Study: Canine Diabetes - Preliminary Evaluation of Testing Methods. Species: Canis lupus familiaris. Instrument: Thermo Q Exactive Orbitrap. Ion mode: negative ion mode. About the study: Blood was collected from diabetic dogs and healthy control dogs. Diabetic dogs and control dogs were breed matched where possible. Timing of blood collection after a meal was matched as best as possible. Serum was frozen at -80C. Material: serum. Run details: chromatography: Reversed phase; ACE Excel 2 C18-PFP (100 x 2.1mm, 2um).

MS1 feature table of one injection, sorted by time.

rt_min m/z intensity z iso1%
0.68 810.478 1.7e5 - -
0.68 605.612 1.6e5 - -
0.68 501.634 1.6e5 - -
0.68 526.684 1.6e5 - -
0.68 637.608 1.6e5 - -
0.68 746.493 1.5e5 - -
0.68 342.779 1.5e5 - -
0.68 546.655 1.5e5 - -
0.68 601.597 1.4e5 - -
0.68 602.614 1.2e5 - -
0.68 565.605 1.1e5 - -
0.68 664.565 1.1e5 - -
0.68 751.506 1.1e5 - -
0.68 681.526 9.8e4 - -
0.68 922.361 9.6e4 - -
0.68 536.627 7.8e4 - -
0.68 103.960 4.0e5 - -
0.68 576.658 3.7e5 - -
0.68 623.564 2.3e5 1 53
0.68 816.481 2.2e5 - -
0.68 684.541 2.0e5 - -
0.68 633.594 2.0e5 - -
0.68 658.559 1.9e5 - -
0.68 800.455 1.8e5 - -
0.68 654.536 1.8e5 - -
0.68 599.600 1.7e5 - -
0.68 744.497 1.6e5 - -
0.68 666.592 1.3e5 - -
0.68 754.523 1.2e5 - -
0.68 766.550 1.2e5 - -
0.68 541.639 1.1e5 - -
0.68 748.490 1.1e5 - -
0.68 579.606 9.2e4 - -
0.69 274.792 5.7e5 - -
0.69 574.615 4.7e5 - -
0.69 814.482 3.8e5 - -
0.69 508.670 3.6e5 - -
0.69 820.423 3.1e5 - -
0.69 696.568 3.0e5 1 39
0.69 652.542 1.8e5 - -
0.69 659.554 1.7e5 - -
0.69 400.737 1.7e5 - -
0.69 667.588 1.5e5 - -
0.69 808.455 1.3e5 - -
0.69 515.679 1.3e5 - -
0.69 656.570 1.3e5 - -
0.69 661.573 1.2e5 - -
0.69 551.670 1.2e5 - -
0.69 666.543 1.1e5 - -
0.69 550.671 1.1e5 - -
0.69 672.553 1.0e5 - -
0.69 712.541 9.7e4 - -
0.69 607.586 9.1e4 - -
0.69 716.519 8.9e4 - -
0.69 596.581 8.7e4 - -
0.69 354.759 5.5e5 - -
0.69 586.595 5.5e5 - -
0.69 804.455 5.4e5 - -
0.69 288.769 4.5e5 - -
0.69 478.708 4.4e5 - -
0.69 588.593 4.4e5 - -
0.69 566.626 3.5e5 - -
0.69 688.535 3.1e5 - -
0.69 472.675 2.9e5 - -
0.69 657.560 2.8e5 - -
0.69 822.422 2.6e5 - -
0.69 830.454 2.6e5 - -
0.69 408.725 2.4e5 - -
0.69 818.422 2.4e5 - -
0.69 418.753 2.1e5 - -
0.69 590.589 1.9e5 - -
0.69 637.562 1.8e5 1 62
0.69 612.599 1.8e5 1 52
0.69 517.676 1.7e5 - -
0.69 704.506 1.5e5 - -
0.69 594.583 1.5e5 - -
0.69 828.456 1.5e5 - -
0.69 646.544 1.4e5 - -
0.69 670.560 1.4e5 - -
0.69 663.571 1.4e5 - -
0.69 647.591 1.4e5 - -
0.69 468.726 1.4e5 - -
0.69 675.575 1.2e5 - -
0.69 213.086 1.2e5 - -
0.69 221.071 1.1e5 - -
0.69 488.698 1.0e5 - -
0.69 683.518 1.0e5 - -
0.69 281.830 9.3e4 - -
0.69 410.721 4.8e5 - -
0.69 412.718 3.5e5 - -
0.69 526.638 3.0e5 - -
0.69 598.618 2.4e5 - -
0.69 298.798 2.1e5 - -
0.69 466.683 2.1e5 - -
0.69 356.757 2.1e5 - -
0.69 699.538 1.3e5 - -
0.69 534.671 1.2e5 - -
0.69 524.643 1.2e5 - -
0.69 549.672 1.0e5 - -
0.69 840.481 9.9e4 - -
0.69 424.745 8.6e4 - -
0.69 176.890 8.6e4 - -
0.69 236.845 5.7e5 - -
0.69 304.832 5.7e5 - -
0.69 470.677 5.6e5 - -
0.69 234.848 5.4e5 - -
0.69 468.679 5.1e5 - -
0.69 362.791 4.6e5 - -
0.69 350.765 4.3e5 - -
0.69 596.623 4.3e5 - -
0.69 360.794 3.9e5 - -
0.69 172.023 3.7e5 - -
0.69 584.597 3.7e5 - -
0.69 594.626 3.6e5 - -
0.69 420.750 3.5e5 - -
0.69 528.636 3.4e5 - -
0.69 538.665 3.0e5 - -
0.69 584.644 2.7e5 - -
0.69 530.634 2.6e5 - -
0.69 422.747 2.6e5 - -
0.69 476.712 2.4e5 - -
0.69 238.842 2.1e5 - -
0.69 246.874 2.0e5 - -
0.69 708.592 1.7e5 - -
0.69 654.584 1.7e5 - -
0.69 548.694 1.6e5 - -
0.69 604.567 1.6e5 - -
0.69 671.557 1.4e5 - -
0.69 633.547 1.1e5 - -
0.69 592.631 9.5e4 - -
0.69 652.588 9.3e4 - -
0.70 302.835 6.2e5 - -
0.70 408.770 3.7e5 - -
0.70 480.706 3.6e5 - -
0.70 536.667 3.1e5 - -
0.70 244.877 2.8e5 - -
0.70 364.788 2.5e5 - -
0.70 148.904 2.4e5 - -
0.70 488.737 2.3e5 - -
0.70 604.654 2.2e5 - -
0.70 306.830 2.0e5 - -
0.70 606.653 2.0e5 - -
0.70 370.823 2.0e5 - -
0.70 372.820 1.8e5 - -
0.70 546.696 1.7e5 - -
0.70 602.569 1.5e5 - -
0.70 490.735 1.5e5 - -
0.70 486.741 1.4e5 - -
0.70 644.552 1.4e5 - -
0.70 482.703 1.4e5 - -
0.70 432.776 1.2e5 - -
0.70 156.975 1.1e5 - -
0.70 146.906 2.2e5 - -
0.70 430.779 2.2e5 - -
0.70 120.928 1.9e5 - -
0.70 300.748 1.0e5 - -
0.70 676.569 8.6e4 - -
0.70 592.538 8.2e4 - -
0.70 207.051 6.1e5 - -
0.70 85.029 3.7e5 - -
0.70 161.994 2.1e5 - -
0.70 522.601 1.5e5 - -
0.70 582.556 1.3e5 - -
0.70 594.536 9.0e4 - -
0.71 576.565 6.0e5 - -
0.71 792.425 5.8e5 - -
0.71 578.563 5.2e5 - -
0.71 334.126 4.3e5 - -
0.71 574.567 4.2e5 - -
0.71 810.393 4.1e5 - -
0.71 458.651 4.0e5 - -
0.71 808.396 3.5e5 - -
0.71 516.609 3.5e5 - -
0.71 616.552 3.1e5 - -
0.71 734.466 2.7e5 - -
0.71 566.582 2.6e5 - -
0.71 284.846 2.5e5 - -
0.71 814.391 2.3e5 - -
0.71 398.695 2.1e5 - -
0.71 636.520 2.1e5 - -
0.71 589.570 1.9e5 - -
0.71 649.525 1.8e5 - -
0.71 568.580 1.1e5 - -
0.71 638.518 1.0e5 - -
0.71 676.508 5.7e5 - -
0.71 344.731 5.7e5 - -
0.71 400.692 5.4e5 - -
0.71 518.606 5.3e5 - -
0.71 448.668 5.1e5 - -
0.71 402.689 4.9e5 - -
0.71 460.648 4.8e5 - -
0.71 678.505 4.5e5 - -
0.71 812.392 4.4e5 - -
0.71 498.638 4.3e5 - -
0.71 798.415 4.3e5 - -
0.71 556.597 4.1e5 - -
0.71 462.645 4.1e5 - -
0.71 132.868 3.7e5 - -
0.71 100.004 3.6e5 - -
0.71 340.737 3.5e5 - -
